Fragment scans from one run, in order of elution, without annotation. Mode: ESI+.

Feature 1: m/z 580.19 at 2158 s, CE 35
Mass: 424.74; 417.19; 406.96; 404.13; 388.98; 386.81; 368.95; 351.05; 333.05; 320.84; 315.11; 302.93; 272.95; 248.83; 247.00; 230.97; 229.07; 211.14; 205.13; 201.12; 189.01; 187.09
Abundance: 314; 113; 484; 141; 376; 74; 964; 492; 999; 53; 151; 116; 66; 162; 249; 300; 340; 83; 60; 62; 58; 55

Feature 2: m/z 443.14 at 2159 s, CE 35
Mass: 425.24; 399.31; 397.21; 383.13; 363.26; 311.11; 310.05; 296.97; 279.11; 251.02; 205.04; 147.00
Abundance: 999; 34; 20; 34; 20; 41; 35; 128; 44; 45; 38; 59

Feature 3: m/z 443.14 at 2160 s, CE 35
Mass: 425.23; 399.12; 363.19; 310.89; 297.12; 279.13; 205.03; 146.92
Abundance: 999; 25; 28; 41; 110; 28; 35; 31

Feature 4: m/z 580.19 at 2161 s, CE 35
Mass: 424.84; 417.16; 407.07; 406.24; 404.20; 389.00; 386.99; 371.10; 368.99; 351.11; 333.05; 315.05; 302.94; 260.87; 248.89; 247.01; 230.94; 229.02; 212.94; 211.13; 205.09; 187.06
Abundance: 243; 125; 450; 74; 128; 414; 63; 54; 999; 507; 940; 139; 117; 61; 164; 228; 306; 331; 59; 111; 90; 56

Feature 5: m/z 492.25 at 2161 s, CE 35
Mass: 474.10; 469.03; 456.87; 455.97; 447.97; 447.24; 446.36; 439.08; 435.21; 426.33; 404.20; 403.43; 390.41; 362.82; 360.19; 343.24; 331.27; 330.43; 312.10; 295.11; 277.08; 244.07
Abundance: 176; 127; 724; 130; 81; 107; 111; 999; 122; 194; 149; 152; 101; 207; 139; 107; 141; 294; 99; 381; 263; 99

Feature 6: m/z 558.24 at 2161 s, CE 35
Mass: 543.19; 540.14; 539.40; 524.11; 511.89; 492.64; 477.32; 471.12; 436.33; 391.02; 389.54; 386.77; 378.88; 367.23; 366.15; 361.02; 359.18; 352.11; 342.96; 313.24; 281.12; 257.07
Abundance: 94; 239; 217; 48; 130; 72; 150; 55; 81; 39; 62; 97; 999; 39; 47; 505; 67; 79; 174; 41; 48; 49

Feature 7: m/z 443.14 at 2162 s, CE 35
Mass: 425.20; 399.22; 383.18; 297.18
Abundance: 999; 33; 21; 37

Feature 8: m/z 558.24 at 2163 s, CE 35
Mass: 548.80; 541.08; 540.13; 539.15; 513.11; 501.22; 470.23; 436.19; 420.31; 412.63; 397.52; 396.21; 385.30; 382.19; 379.03; 378.29; 360.84; 343.38; 285.51; 274.08; 240.04; 216.93
Abundance: 134; 113; 355; 81; 73; 89; 137; 111; 153; 76; 112; 252; 116; 139; 806; 204; 999; 73; 105; 99; 83; 77

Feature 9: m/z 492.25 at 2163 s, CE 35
Mass: 483.34; 475.02; 474.19; 457.02; 455.98; 449.43; 448.45; 447.24; 438.87; 425.99; 421.23; 406.31; 377.21; 343.17; 330.38; 319.03; 312.11; 303.17; 294.83; 277.10; 263.38; 252.16
Abundance: 122; 320; 999; 942; 169; 140; 114; 174; 706; 119; 136; 118; 370; 137; 137; 179; 167; 145; 577; 168; 198; 140

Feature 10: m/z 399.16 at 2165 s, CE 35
Mass: 399.18; 381.27; 367.13; 355.15; 351.29; 341.32; 339.24; 337.11; 309.52; 277.03; 236.96; 219.15; 205.09; 201.00; 163.06; 161.06; 130.91
Abundance: 27; 476; 37; 60; 41; 28; 29; 40; 24; 26; 999; 87; 35; 80; 637; 24; 225

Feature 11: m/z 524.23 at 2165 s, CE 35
Mass: 508.28; 507.32; 506.30; 500.25; 488.35; 485.12; 484.47; 478.08; 451.85; 438.69; 426.67; 371.89; 363.47; 361.99; 350.26; 348.07; 347.19; 345.07; 342.41; 320.75; 249.41; 240.97
Abundance: 217; 175; 999; 279; 187; 199; 139; 155; 113; 193; 336; 119; 392; 213; 109; 191; 190; 130; 170; 358; 108; 237

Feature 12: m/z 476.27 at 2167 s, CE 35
Mass: 326.85; 297.11; 279.11; 165.08; 147.04
Abundance: 54; 999; 63; 43; 36

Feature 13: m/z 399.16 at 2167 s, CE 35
Mass: 390.38; 381.29; 380.66; 359.18; 355.19; 353.07; 317.39; 309.41; 305.02; 295.23; 283.32; 277.07; 236.98; 219.02; 204.98; 201.20; 189.10; 173.36; 162.93; 161.08; 150.96; 131.06
Abundance: 46; 714; 45; 33; 72; 41; 62; 30; 74; 27; 36; 28; 999; 96; 34; 88; 70; 31; 865; 93; 33; 253

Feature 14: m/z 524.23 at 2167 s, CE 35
Mass: 515.23; 509.87; 507.36; 506.52; 488.96; 437.47; 429.13; 399.97; 392.28; 391.43; 363.31; 361.02; 347.97; 335.35; 311.78; 308.36; 298.93; 281.17; 277.53; 276.22; 269.78; 184.63
Abundance: 330; 234; 216; 999; 135; 439; 157; 416; 498; 181; 163; 152; 307; 144; 234; 188; 185; 316; 158; 293; 196; 158

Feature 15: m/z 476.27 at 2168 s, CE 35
Mass: 326.79; 297.10; 279.15; 165.07; 147.02
Abundance: 43; 999; 59; 36; 41

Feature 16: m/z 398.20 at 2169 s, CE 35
Mass: 389.27; 384.12; 383.44; 381.05; 380.30; 367.54; 366.29; 357.03; 352.93; 352.20; 348.27; 338.96; 326.12; 325.20; 312.41; 310.28; 294.97; 270.14; 260.51; 229.79; 219.05; 166.98
Abundance: 193; 285; 152; 230; 999; 206; 114; 185; 201; 256; 154; 191; 232; 176; 161; 145; 549; 177; 163; 277; 109; 114

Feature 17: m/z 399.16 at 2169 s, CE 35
Mass: 381.20; 363.07; 341.45; 305.28; 259.21; 237.09; 219.13; 205.11; 201.02; 167.22; 163.05; 147.99; 130.98
Abundance: 366; 21; 27; 50; 25; 999; 85; 59; 60; 36; 507; 41; 155

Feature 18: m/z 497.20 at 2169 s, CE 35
Mass: 488.27; 480.14; 479.26; 469.30; 461.40; 460.70; 455.30; 453.29; 451.17; 449.12; 443.41; 437.38; 436.71; 435.17; 416.27; 375.19; 365.19; 363.15; 346.20; 335.24; 317.31; 283.15
Abundance: 27; 67; 999; 29; 143; 49; 455; 71; 46; 28; 35; 166; 45; 27; 27; 93; 107; 68; 33; 712; 97; 64

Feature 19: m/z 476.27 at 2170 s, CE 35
Mass: 326.54; 297.10; 279.00; 147.06
Abundance: 24; 999; 35; 28

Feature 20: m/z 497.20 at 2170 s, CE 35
Mass: 487.06; 480.36; 479.25; 467.35; 461.24; 455.23; 453.09; 447.99; 437.10; 429.37; 425.18; 409.45; 380.20; 365.32; 349.03; 347.49; 346.78; 335.26; 317.33; 307.11; 283.19
Abundance: 24; 76; 999; 23; 144; 495; 36; 23; 118; 21; 24; 26; 32; 64; 44; 20; 29; 573; 119; 24; 33

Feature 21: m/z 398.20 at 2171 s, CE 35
Mass: 381.22; 380.34; 366.80; 362.22; 356.88; 353.14; 352.20; 338.97; 338.25; 310.00; 304.39; 302.09; 295.17; 258.39; 250.21; 234.26; 228.91; 219.02; 215.86; 191.12; 175.07; 163.15
Abundance: 579; 999; 147; 94; 83; 102; 157; 115; 63; 79; 129; 144; 191; 73; 89; 68; 111; 121; 67; 89; 138; 135

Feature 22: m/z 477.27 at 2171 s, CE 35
Mass: 298.14; 297.12
Abundance: 999; 615

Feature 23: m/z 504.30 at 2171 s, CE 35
Mass: 297.15; 177.00; 147.03
Abundance: 999; 21; 23

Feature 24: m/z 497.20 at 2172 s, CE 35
Mass: 487.64; 480.55; 479.28; 478.40; 462.18; 461.26; 455.12; 453.13; 451.42; 437.27; 436.67; 381.48; 346.83; 335.27; 317.12; 313.08; 299.30; 298.08; 294.98; 278.84; 163.28; 145.04
Abundance: 47; 67; 779; 121; 45; 190; 640; 87; 55; 202; 35; 35; 54; 999; 80; 45; 42; 50; 43; 47; 75; 49

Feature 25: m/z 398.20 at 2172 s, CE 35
Mass: 389.24; 384.44; 381.22; 380.35; 379.29; 371.15; 353.26; 340.27; 324.22; 311.11; 277.89; 266.40; 258.78; 254.00; 245.05; 202.90; 199.21; 161.05
Abundance: 222; 56; 667; 999; 95; 162; 178; 535; 140; 108; 82; 108; 172; 121; 76; 108; 126; 95

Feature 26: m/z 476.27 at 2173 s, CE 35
Mass: 298.22; 297.13
Abundance: 999; 572

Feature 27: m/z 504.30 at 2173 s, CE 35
Mass: 297.10; 176.98
Abundance: 999; 22

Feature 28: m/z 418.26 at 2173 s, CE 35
Mass: 401.15
Abundance: 999

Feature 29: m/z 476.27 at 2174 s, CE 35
Mass: 298.11; 297.14
Abundance: 999; 569

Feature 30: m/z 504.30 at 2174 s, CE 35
Mass: 297.16; 177.09
Abundance: 999; 28

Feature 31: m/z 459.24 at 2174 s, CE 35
Mass: 441.21; 431.11; 427.25; 423.20; 415.36; 413.26; 399.51; 397.03; 381.07; 361.59; 355.08; 339.26; 335.07; 333.39; 329.30; 327.39; 320.29; 309.30; 296.88; 261.03; 190.88; 177.08
Abundance: 999; 92; 64; 186; 122; 550; 64; 87; 128; 123; 89; 281; 99; 121; 131; 93; 62; 69; 111; 62; 81; 103

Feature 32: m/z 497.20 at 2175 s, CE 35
Mass: 482.65; 481.41; 480.10; 462.18; 456.26; 455.28; 452.27; 439.70; 438.26; 437.13; 432.13; 420.33; 408.93; 376.39; 337.33; 336.15; 335.19; 305.29; 301.05; 298.64; 276.24; 273.72
Abundance: 138; 44; 627; 181; 470; 259; 69; 105; 435; 73; 39; 199; 44; 42; 61; 999; 695; 44; 59; 40; 118; 54

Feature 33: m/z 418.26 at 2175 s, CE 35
Mass: 401.17
Abundance: 999

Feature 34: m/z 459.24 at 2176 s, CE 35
Mass: 450.02; 444.89; 441.09; 423.28; 415.09; 413.37; 410.97; 402.29; 397.23; 389.45; 379.99; 379.38; 333.12; 331.37; 327.12; 304.15; 280.16; 279.48; 271.28; 265.03; 228.87; 163.09
Abundance: 155; 90; 999; 246; 472; 168; 95; 112; 288; 95; 179; 169; 73; 130; 323; 71; 95; 96; 69; 77; 152; 69

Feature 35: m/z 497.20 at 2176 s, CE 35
Mass: 489.58; 481.68; 480.25; 479.64; 462.64; 456.26; 454.34; 448.21; 438.20; 437.34; 435.72; 433.39; 419.82; 351.69; 337.40; 336.25; 335.16; 316.18; 309.27; 294.13; 204.86; 203.19
Abundance: 48; 77; 532; 92; 35; 380; 33; 39; 49; 53; 61; 89; 137; 39; 92; 999; 741; 33; 57; 75; 51; 55

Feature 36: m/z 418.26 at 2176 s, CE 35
Mass: 401.23
Abundance: 999

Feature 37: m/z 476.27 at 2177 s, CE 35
Mass: 299.14; 298.17; 297.12
Abundance: 999; 495; 613

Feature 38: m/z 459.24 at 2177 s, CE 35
Mass: 441.23; 423.14; 422.54; 415.31; 413.37; 411.35; 405.47; 401.47; 397.31; 385.36; 372.83; 367.21; 358.89; 355.19; 341.19; 338.85; 333.24; 328.21; 314.07; 296.72; 279.17; 146.15
Abundance: 999; 37; 85; 38; 119; 37; 183; 183; 59; 52; 145; 40; 40; 64; 37; 52; 63; 137; 251; 115; 173; 86

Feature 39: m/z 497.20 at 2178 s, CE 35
Mass: 480.17; 456.40; 455.38; 437.18; 408.32; 375.98; 366.15; 364.44; 337.21; 336.17; 335.24; 294.01; 255.05
Abundance: 125; 81; 119; 60; 46; 34; 21; 58; 38; 653; 999; 38; 56

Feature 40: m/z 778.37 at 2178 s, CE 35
Mass: 760.26; 757.57; 712.16; 702.35; 674.21; 648.42; 646.04; 625.39; 617.46; 616.75; 603.83; 602.38; 601.33; 584.46; 560.06; 521.86; 520.19; 484.24; 481.13; 448.89; 419.09; 393.28
Abundance: 734; 91; 176; 151; 155; 88; 157; 418; 187; 172; 114; 999; 768; 83; 224; 83; 78; 88; 197; 148; 166; 282

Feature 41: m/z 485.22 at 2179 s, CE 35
Mass: 467.20; 452.16; 449.20; 441.06; 417.20; 401.24; 398.33; 397.23; 353.12; 340.19; 337.01; 335.09; 322.98; 322.18; 321.19; 305.34; 301.35; 285.11; 283.27; 278.10; 247.48; 142.75
Abundance: 999; 214; 144; 97; 51; 78; 57; 185; 65; 80; 64; 233; 165; 65; 379; 90; 83; 88; 49; 60; 59; 65

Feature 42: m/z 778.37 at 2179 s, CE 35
Mass: 760.41; 745.45; 732.02; 683.23; 676.39; 663.43; 658.07; 648.22; 616.22; 602.22; 601.42; 587.76; 577.64; 501.41; 496.09; 466.84; 461.14; 451.44; 380.37; 345.06; 330.27; 286.25
Abundance: 198; 78; 67; 166; 194; 64; 80; 241; 152; 999; 320; 289; 58; 76; 35; 64; 83; 45; 86; 75; 40; 60

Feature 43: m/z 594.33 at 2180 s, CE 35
Mass: 415.22
Abundance: 999

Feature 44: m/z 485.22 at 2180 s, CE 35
Mass: 471.14; 467.32; 439.07; 425.51; 423.48; 401.16; 397.19; 395.18; 363.08; 355.37; 345.68; 341.16; 335.24; 333.14; 323.24; 322.31; 320.16; 309.36; 308.69; 305.29; 257.03; 237.12
Abundance: 113; 999; 147; 83; 92; 102; 139; 80; 94; 85; 83; 137; 115; 99; 167; 117; 137; 87; 83; 129; 81; 81

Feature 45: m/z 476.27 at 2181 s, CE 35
Mass: 299.14; 298.20; 297.14; 177.15
Abundance: 999; 532; 619; 21

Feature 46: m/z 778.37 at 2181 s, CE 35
Mass: 760.22; 759.45; 747.75; 746.54; 745.28; 742.20; 723.52; 698.46; 676.36; 674.10; 658.02; 639.36; 629.10; 602.31; 601.14; 587.17; 580.47; 577.27; 572.33; 528.84; 434.11; 364.43
Abundance: 331; 109; 104; 117; 90; 107; 88; 76; 62; 56; 105; 143; 74; 999; 422; 69; 87; 95; 103; 53; 70; 78

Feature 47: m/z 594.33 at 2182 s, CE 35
Mass: 415.20
Abundance: 999

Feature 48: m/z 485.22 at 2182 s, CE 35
Mass: 467.23; 454.15; 449.27; 439.20; 397.28; 395.30; 363.18; 355.22; 347.52; 338.92; 337.28; 335.29; 323.09; 321.06; 317.22; 305.00; 293.36; 275.06; 267.30; 246.22; 154.90; 146.98
Abundance: 999; 77; 87; 69; 190; 229; 83; 163; 102; 147; 58; 209; 145; 99; 82; 242; 59; 73; 139; 69; 91; 179

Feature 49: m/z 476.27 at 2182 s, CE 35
Mass: 299.08; 298.14; 297.14
Abundance: 999; 480; 559

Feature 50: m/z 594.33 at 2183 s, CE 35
Mass: 415.20
Abundance: 999

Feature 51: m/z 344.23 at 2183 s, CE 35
Mass: 327.24
Abundance: 999

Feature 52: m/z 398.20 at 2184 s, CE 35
Mass: 381.22; 363.19; 355.18; 353.05; 348.98; 339.03; 337.21; 335.11; 325.13; 303.06; 276.74; 267.13; 237.06; 233.09; 219.14; 201.22; 197.25; 175.04; 163.00; 130.88; 127.24; 123.38
Abundance: 618; 114; 78; 87; 113; 95; 54; 64; 56; 54; 80; 60; 999; 66; 124; 95; 89; 60; 553; 189; 52; 58

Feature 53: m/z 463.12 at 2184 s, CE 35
Mass: 301.07
Abundance: 999

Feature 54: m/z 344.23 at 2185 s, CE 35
Mass: 327.18
Abundance: 999

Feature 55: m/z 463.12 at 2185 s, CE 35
Mass: 301.09
Abundance: 999

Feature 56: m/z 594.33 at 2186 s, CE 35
Mass: 577.16; 559.17; 457.16; 416.23; 415.21
Abundance: 75; 22; 38; 999; 397

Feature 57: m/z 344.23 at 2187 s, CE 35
Mass: 327.15
Abundance: 999

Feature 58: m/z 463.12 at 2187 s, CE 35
Mass: 301.08
Abundance: 999

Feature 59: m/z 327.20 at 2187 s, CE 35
Mass: 309.14; 283.25; 265.26; 239.07; 221.06; 195.16; 177.00; 132.96
Abundance: 97; 161; 38; 193; 217; 25; 411; 999

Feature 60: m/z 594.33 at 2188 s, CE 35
Mass: 577.21; 457.23; 416.29; 415.19
Abundance: 85; 26; 999; 439

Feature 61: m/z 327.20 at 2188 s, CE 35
Mass: 309.04; 283.21; 265.03; 239.17; 221.18; 220.54; 195.02; 177.01; 132.96
Abundance: 114; 160; 40; 198; 200; 26; 22; 415; 999

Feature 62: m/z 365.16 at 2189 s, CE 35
Mass: 350.09; 347.18; 335.22; 322.02; 319.20; 303.28; 277.10; 275.15; 259.19; 217.02; 203.19; 201.87; 189.26; 185.03
Abundance: 205; 999; 176; 103; 315; 322; 230; 637; 142; 103; 199; 174; 118; 150

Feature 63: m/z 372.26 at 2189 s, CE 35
Mass: 327.15
Abundance: 999

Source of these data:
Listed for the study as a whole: Petroselinum crispum, blank sample
MS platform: LTQ-FT (Thermo Fisher Scientific)
Sample: cultivar: Paramount; tissue: shoot; organism: Petroselinum crispum; treatment: greenhouse grown, 15N labeled
Study: LC-MS analysis of parsley
Repository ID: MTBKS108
